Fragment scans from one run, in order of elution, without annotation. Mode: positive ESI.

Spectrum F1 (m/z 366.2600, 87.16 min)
main peaks (10-100%): [106.8890; 154.1210; 174.8747; 190.2160; 202.8854; 227.0615; 280.8993; 292.7940; 309.0082; 309.8430; 312.3862; 325.8929; 331.1242]

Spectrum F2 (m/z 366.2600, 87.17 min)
main peaks (10-100%): [154.0954; 181.2040; 278.1477; 281.0659; 303.9527; 306.1079; 307.0411; 309.0373; 323.2023; 324.2086; 330.3036; 338.2058; 348.2479; 349.2172]
other peaks (0-10%): [179.0320; 212.2266; 216.1474; 221.0628; 225.1118; 248.0376; 251.1940; 263.2281; 266.2683; 268.2815; 282.1151; 305.0899; 308.1709; 322.0901]

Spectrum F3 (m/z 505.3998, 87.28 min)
main peaks (10-100%): [283.1233; 445.1954; 446.0877; 447.0879; 448.1479; 463.3664; 487.3635; 488.4035; 496.8931]
other peaks (0-10%): [227.1044; 282.1344; 331.2061; 334.1003; 338.1647; 365.2379; 374.2083; 387.3581; 388.1227; 414.2596; 417.1768; 420.0884; 420.9662; 423.6820; 429.7000; 431.2053; 462.1588; 470.3981; 497.9513]

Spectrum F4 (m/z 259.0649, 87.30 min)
main peaks (10-100%): [162.1696; 185.1318; 198.2006; 199.1800; 200.1343; 202.1043; 203.1960; 217.0424; 229.1426; 241.1783; 242.1843]
other peaks (0-10%): [138.1299; 141.1172; 144.0386; 147.0694; 156.0333; 157.0437; 161.2077; 171.1715; 201.2101; 214.2550; 215.0107; 216.1915; 217.8134; 225.2565; 227.2073; 230.2753; 231.2521]

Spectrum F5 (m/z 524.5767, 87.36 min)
main peaks (10-100%): [268.2650; 296.3241; 464.1555; 465.1237; 506.5359; 507.5110]
other peaks (0-10%): [269.3064; 272.3099; 393.2423; 409.0554; 438.2281; 439.1003; 440.3118; 452.1200; 466.2197; 467.2413; 479.4199; 481.3884; 488.3524; 489.2975; 508.2826; 515.1140; 515.9778]

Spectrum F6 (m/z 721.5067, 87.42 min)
main peaks (10-100%): [184.0996; 338.3460; 465.3698; 526.2753; 527.5854; 537.8455; 565.5722; 575.9083; 595.5273; 597.5316; 603.5502; 627.5636; 636.3898; 637.1454; 657.8999; 659.7361; 661.3105; 662.1627; 663.2040; 664.4518; 678.7296; 679.6332; 685.5317; 686.6865; 703.6198; 704.6744; 705.5084; 714.8744]

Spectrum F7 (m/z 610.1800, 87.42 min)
main peaks (10-100%): [149.0446; 221.0841; 239.0946; 281.0507; 285.0092; 299.0612; 355.0696; 415.0359; 591.6619]
other peaks (0-10%): [167.0551; 225.0430; 296.3309; 297.3343; 344.9768; 352.3933; 353.3971; 400.9840; 418.9944; 489.0548; 525.7874]

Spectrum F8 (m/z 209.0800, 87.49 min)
main peaks (10-100%): [148.9811; 152.0835; 167.0646; 191.0179]
other peaks (0-10%): [110.1285; 136.1184; 151.0363; 152.8299; 163.1132; 165.0455; 166.2114; 167.8937; 192.1456]

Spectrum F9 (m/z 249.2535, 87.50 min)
main peaks (10-100%): [118.1225; 132.1381]
other peaks (0-10%): [192.1377]

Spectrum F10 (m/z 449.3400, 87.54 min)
main peaks (10-100%): [141.1599; 142.1657; 290.2622; 291.1593; 308.2296; 309.2307; 333.2950; 345.1119; 363.2834; 364.0839; 364.9760; 389.2916; 391.2174; 413.3473; 421.1663; 431.3077; 432.3888; 433.0951; 440.9248]
other peaks (0-10%): [167.2016; 281.2661; 289.2696; 293.2763; 303.1701; 317.2336; 347.1529; 349.1165; 392.0684]

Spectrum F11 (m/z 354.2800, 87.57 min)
main peaks (10-100%): [103.0498; 118.1238; 175.0688; 337.2510]
other peaks (0-10%): [294.2686]

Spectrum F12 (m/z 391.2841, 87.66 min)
main peaks (10-100%): [71.0910; 113.1033; 149.0445; 167.0737; 261.1638; 279.1767]
other peaks (0-10%): [373.3071]

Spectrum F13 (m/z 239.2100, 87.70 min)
main peaks (10-100%): [124.0873; 138.1028; 139.1111; 164.1757; 166.1081; 167.1142; 179.0275; 182.1593; 196.1156; 197.1143; 221.1879; 222.1796]
other peaks (0-10%): [125.1137; 126.1161; 140.0775; 141.0733; 178.2029; 180.0683; 181.1737; 195.0575]

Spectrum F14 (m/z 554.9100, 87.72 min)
main peaks (10-100%): [470.4268; 536.5546; 537.8801]
other peaks (0-10%): [298.3650; 301.1655; 314.2511; 387.4213; 469.7916; 479.3582; 481.4789; 494.4497; 495.3342; 496.3686; 497.3124; 511.3052; 519.3072; 522.8417]

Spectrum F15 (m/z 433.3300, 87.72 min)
main peaks (10-100%): [98.9840; 210.9492]
other peaks (0-10%): [93.8559; 123.0416; 128.1632; 142.8902; 149.0228; 208.9523; 239.0004; 242.0060; 285.9058; 346.7950; 363.0174; 378.2191; 391.7605; 392.8457]

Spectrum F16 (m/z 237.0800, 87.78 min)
main peaks (10-100%): [116.9680; 195.0360; 237.0830]
other peaks (0-10%): [134.9786]

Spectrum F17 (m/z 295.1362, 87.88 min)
main peaks (10-100%): [179.9979; 181.2155; 196.1241; 235.1322; 237.1609; 238.1748; 277.1818; 278.2303]
other peaks (0-10%): [113.0383; 137.0569; 138.1165; 140.1309; 163.1340; 178.1815; 183.0852; 193.0937; 195.1574; 197.1642; 209.2242; 221.2230; 223.1819; 249.1348; 251.2082; 252.1625; 253.0645; 259.2737; 263.2607; 267.2256]

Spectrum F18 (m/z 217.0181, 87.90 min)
main peaks (10-100%): [157.1354; 158.1567; 173.1132; 175.2244; 176.0799; 198.1869; 199.1257]
other peaks (0-10%): [98.1158; 114.0650; 115.1392; 161.0353; 170.9150; 174.0943; 183.1878; 189.9092; 194.0313; 200.1506]

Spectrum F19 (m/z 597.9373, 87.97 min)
main peaks (10-100%): [392.3210; 419.3174; 451.4370; 491.9945; 509.5396; 513.1515; 537.9094; 538.8295; 540.1461; 553.6397; 555.6666; 579.6234; 580.5129; 581.6420; 582.4411]
other peaks (0-10%): [157.1380; 265.1155; 351.2776; 465.5515; 478.3427; 507.3158; 510.2230; 521.9402; 525.4456; 535.1423; 540.8509; 556.4975; 562.3643]

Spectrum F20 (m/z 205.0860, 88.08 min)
main peaks (10-100%): [145.0666; 146.9187; 148.1151; 148.9965; 161.1565; 163.1062; 164.0142; 187.2030; 188.1229]
other peaks (0-10%): [103.0994; 104.0715; 104.9966; 121.1193; 149.9472; 177.1528; 182.0035]

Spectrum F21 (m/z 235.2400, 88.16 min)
main peaks (10-100%): [118.1510; 138.1406; 178.1607; 193.0099]
other peaks (0-10%): [132.1011; 136.1589; 152.9434; 175.1325; 217.1762]

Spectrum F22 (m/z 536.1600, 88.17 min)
main peaks (10-100%): [149.0448; 167.0552; 281.0508; 299.0615; 320.9189; 359.0281; 415.0363; 417.8567; 451.8625; 476.7586; 476.8699]
other peaks (0-10%): [221.0843; 223.0634; 239.0949; 297.0819; 302.9086; 304.9041; 322.9146; 341.0175; 344.9762; 358.8430; 392.8500; 433.8515; 434.8593; 494.8812; 503.1072]

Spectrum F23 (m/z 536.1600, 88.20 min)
main peaks (10-100%): [281.0199; 503.1237; 519.0914]
other peaks (0-10%): [417.8626; 475.9559; 476.8765; 477.8907; 517.5680; 519.7089]

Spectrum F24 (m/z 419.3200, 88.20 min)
main peaks (10-100%): [149.0231; 360.8385]
other peaks (0-10%): [335.8298; 359.8304; 378.8494]

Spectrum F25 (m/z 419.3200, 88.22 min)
main peaks (10-100%): [85.0492; 127.0400; 148.9849; 275.0113; 293.1055; 359.0996; 401.2117]
other peaks (0-10%): [71.0848; 167.0255; 273.1565; 289.1607; 334.1286; 335.0477; 345.1204; 362.0527; 363.1998; 373.4595; 375.1284; 402.2989]

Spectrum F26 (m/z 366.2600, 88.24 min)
main peaks (10-100%): [92.8906; 154.1196; 182.0254; 268.3011; 270.0247; 280.9052; 281.1164; 302.7042; 309.0068; 317.7337; 348.2167]

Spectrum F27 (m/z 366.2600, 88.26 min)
main peaks (10-100%): [154.0495; 225.2450; 279.2346; 281.0929; 292.2280; 306.1858; 307.1450; 308.2241; 309.0898; 322.2593; 323.2153; 324.0844; 348.2400; 349.2359]
other peaks (0-10%): [132.1644; 206.1501; 221.1790; 235.0082; 246.1372; 266.1390; 267.1588; 281.9394; 284.2122; 294.1919; 303.1487; 305.3221; 321.2530; 337.1869]

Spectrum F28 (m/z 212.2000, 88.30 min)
main peaks (10-100%): [97.1293; 113.1514; 114.0262; 126.0096; 139.0844; 140.1101; 152.0602; 153.1674; 154.1168; 155.0982; 155.8917; 170.1570; 180.2148; 194.1380; 195.1779]
other peaks (0-10%): [98.1000; 124.0948; 126.9094; 136.1215; 137.1460; 165.1944; 166.1572; 168.1501; 177.1875; 178.2201; 179.1332; 184.0988; 193.1721]

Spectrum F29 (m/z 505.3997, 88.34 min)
main peaks (10-100%): [281.1113; 283.1082; 417.2537; 420.4247; 445.4396; 447.1534; 487.4008; 488.2759; 497.4960]
other peaks (0-10%): [179.1512; 211.1230; 235.0045; 248.9050; 253.1396; 269.1297; 331.2788; 343.2391; 373.2538; 388.1322; 389.3017; 393.3527; 415.4038; 421.2095; 448.3576; 464.0805; 469.4969; 475.1539; 489.1614]

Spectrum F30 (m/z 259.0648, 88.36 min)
main peaks (10-100%): [162.1369; 185.1041; 198.2010; 199.2125; 200.0938; 202.0764; 203.2230; 213.1448; 216.0697; 217.1034; 218.0109; 229.1285; 230.2925; 231.2143; 240.2751; 241.1986; 242.0673]
other peaks (0-10%): [111.0522; 149.1625; 156.1723; 173.0745; 174.0486; 175.0940; 180.9559; 183.2279; 212.1786; 215.1277; 239.0976]

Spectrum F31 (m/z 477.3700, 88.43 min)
main peaks (10-100%): [392.1979; 393.1162; 401.1898; 403.2628; 417.0025; 418.2821; 419.1433; 419.9829; 435.2717; 459.4039; 460.3358]
other peaks (0-10%): [123.0081; 211.1733; 337.1280; 358.1961; 358.9000; 361.1670; 365.2430; 371.3560; 378.2240; 395.1748; 421.3738; 436.0605; 437.1336; 442.5089; 445.3649; 449.3938; 468.9566]

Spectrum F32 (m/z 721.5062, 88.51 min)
main peaks (10-100%): [450.4799; 464.3103; 465.3559; 575.5657; 580.6097; 595.3751; 597.5848; 605.4136; 613.4755; 620.3726; 623.4533; 635.3466; 636.0658; 639.3109; 652.8268; 660.3541; 661.3795; 662.0571; 663.1643; 664.0800; 664.7219; 676.1370; 678.1864; 689.5403; 702.7023; 703.8488; 704.7332; 705.5587]

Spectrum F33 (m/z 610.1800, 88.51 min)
main peaks (10-100%): [149.0445; 221.0839; 239.0946; 281.0504; 285.0090; 299.0612; 355.0694; 415.0355]
other peaks (0-10%): [167.0550; 225.0430; 296.3303; 297.3338; 344.9752; 352.3928; 353.3966; 400.9841; 418.9946; 489.0569; 591.6615]

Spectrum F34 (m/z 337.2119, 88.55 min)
main peaks (10-100%): [179.0984; 235.1217; 253.1430; 265.0419; 277.1494; 279.2596; 291.1320; 319.2779; 320.2227]
other peaks (0-10%): [125.1157; 175.1101; 193.1345; 194.1194; 214.2471; 217.2240; 222.2437; 225.1454; 238.2217; 239.2641; 249.2058; 251.7635; 256.0903; 264.2668; 267.2775; 274.0402; 275.1625; 280.2943; 293.0543]

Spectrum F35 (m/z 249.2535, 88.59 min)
main peaks (10-100%): [118.1225; 132.1381]
other peaks (0-10%): [192.1380]

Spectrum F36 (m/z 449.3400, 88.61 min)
main peaks (10-100%): [123.1167; 149.0230; 235.2402; 330.7748; 425.7757; 440.0404]

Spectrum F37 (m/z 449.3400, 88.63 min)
main peaks (10-100%): [141.1353; 290.1678; 291.1599; 364.0591; 365.1081; 389.2135; 391.2656; 431.3879; 432.2546; 433.1464; 449.3439]
other peaks (0-10%): [85.0708; 142.0526; 289.0656; 293.2087; 308.2167; 331.3117; 337.3274; 361.2418; 375.3140; 390.1276; 392.9323; 403.2039; 404.7527; 406.1784; 407.4955; 414.3171; 419.3304]

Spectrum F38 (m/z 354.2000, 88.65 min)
main peaks (10-100%): [103.0630; 118.1056; 175.1151; 337.2767]
other peaks (0-10%): [294.2300]

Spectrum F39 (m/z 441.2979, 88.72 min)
main peaks (10-100%): [111.1033; 129.0550; 185.1585; 269.2862; 283.3035; 315.2700; 356.1447; 357.1552; 367.2785; 381.3880; 382.3408; 383.2668; 385.2961; 399.3420; 423.3195; 424.2899]
other peaks (0-10%): [125.1122; 203.0602; 213.1598; 307.1792; 311.3133; 328.2494; 341.3908; 353.3967; 359.3245; 408.9305; 425.0728; 432.9573]

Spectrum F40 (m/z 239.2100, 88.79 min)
main peaks (10-100%): [124.0902; 138.0905; 139.0923; 164.0934; 166.1449; 167.1329; 179.0877; 182.1170; 196.0843; 197.0161; 221.1740; 222.1671]
other peaks (0-10%): [125.1273; 126.1493; 127.1576; 140.0433; 142.1235; 180.0379; 181.0832; 195.1253]

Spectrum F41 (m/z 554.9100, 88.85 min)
main peaks (10-100%): [470.3311; 536.5497; 537.7744]
other peaks (0-10%): [297.2679; 313.2552; 314.2696; 357.1915; 365.1856; 367.1694; 387.2673; 391.1528; 427.0182; 450.6759; 469.4615; 479.3512; 494.3284; 495.3914; 497.0478; 498.4470; 509.4418; 511.2506; 524.9095; 538.7025]

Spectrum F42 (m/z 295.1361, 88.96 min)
main peaks (10-100%): [196.1898; 235.1841; 237.0806; 238.2297; 277.2414; 278.2959]
other peaks (0-10%): [139.1473; 177.0923; 178.2191; 192.0966; 197.1796; 203.2249; 208.1046; 223.0668; 239.2482; 249.2713; 251.7199; 253.1673; 259.1129; 267.7166]

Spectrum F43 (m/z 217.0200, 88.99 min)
main peaks (10-100%): [155.0905; 157.0627; 158.0833; 173.2014; 175.8747; 199.2004]
other peaks (0-10%): [105.1231; 111.1471; 112.9546; 113.9888; 154.1653; 156.1361; 161.2056; 174.2243; 189.1215; 194.1161; 200.0847]

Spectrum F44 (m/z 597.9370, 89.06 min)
main peaks (10-100%): [292.2323; 372.1160; 423.3966; 495.3362; 513.1443; 537.2255; 537.8282; 538.8219; 539.9233; 540.6307; 553.6136; 555.6517; 562.4971; 579.5363; 580.5427; 581.6154]
other peaks (0-10%): [279.0214; 310.2102; 368.2621; 369.1357; 403.3474; 436.2976; 496.3354; 503.5296; 509.3212; 511.7336; 523.5206; 556.3526]

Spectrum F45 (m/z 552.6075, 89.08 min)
main peaks (10-100%): [296.3367; 313.3195; 496.3670; 534.6634; 535.6240]
other peaks (0-10%): [467.2478; 493.4191; 494.4068; 536.4342]

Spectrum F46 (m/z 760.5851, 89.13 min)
main peaks (10-100%): [183.9945; 743.5486]
other peaks (0-10%): [184.9502; 281.1068; 283.0361; 341.1475; 431.2307; 504.3730; 505.1617; 524.7042; 547.3943; 555.7954; 675.2028; 675.8666; 700.7750; 701.6398; 742.5387]

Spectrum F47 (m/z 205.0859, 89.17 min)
main peaks (10-100%): [104.0816; 109.1124; 146.8640; 147.8430; 149.0364; 159.1203; 162.2018; 163.0458; 163.9921; 187.2238; 188.1534]
other peaks (0-10%): [71.0909; 84.1064; 117.0209; 126.9228; 130.0877; 132.9309; 161.2022; 190.0587]

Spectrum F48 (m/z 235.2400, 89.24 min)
main peaks (10-100%): [118.1200; 138.1252; 178.1839; 193.0367]
other peaks (0-10%): [136.0890; 153.1795; 175.1233; 218.1729]

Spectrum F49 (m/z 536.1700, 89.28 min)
main peaks (10-100%): [149.0446; 167.0551; 281.0507; 299.0612; 320.9188; 344.9760; 359.0280; 415.0359; 417.8564; 451.8622; 476.7586; 476.8695]
other peaks (0-10%): [221.0841; 223.0633; 239.0946; 302.9084; 304.9042; 322.9143; 341.0168; 358.8429; 392.8507; 433.8508; 434.8589; 494.7698; 494.8786; 503.1074]

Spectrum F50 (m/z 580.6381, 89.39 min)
main peaks (10-100%): [296.2826; 496.1094; 520.2784; 521.2217; 538.0590; 562.6160; 563.6054; 564.4116]
other peaks (0-10%): [268.3179; 301.1415; 302.1463; 325.3872; 419.2852; 495.1117; 522.4817; 536.7190; 571.7955]

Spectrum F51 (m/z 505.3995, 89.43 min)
main peaks (10-100%): [281.2140; 283.0312; 417.1321; 445.1923; 446.3078; 447.2656; 463.3946; 487.4272; 488.5098; 497.0373]
other peaks (0-10%): [227.0352; 282.1867; 295.9147; 343.1512; 349.3938; 374.1116; 379.2787; 390.3101; 400.4900; 404.7220; 419.3673; 421.1635; 431.4291; 443.1537; 448.1206; 449.2109; 460.3353; 469.5760]

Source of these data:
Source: Homo sapiens
Mass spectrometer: LTQ Orbitrap Velos
Extract: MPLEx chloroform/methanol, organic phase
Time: 0 h
Material: primary human airway epithelial cells
Treatment: icMERS-CoV infection
Method: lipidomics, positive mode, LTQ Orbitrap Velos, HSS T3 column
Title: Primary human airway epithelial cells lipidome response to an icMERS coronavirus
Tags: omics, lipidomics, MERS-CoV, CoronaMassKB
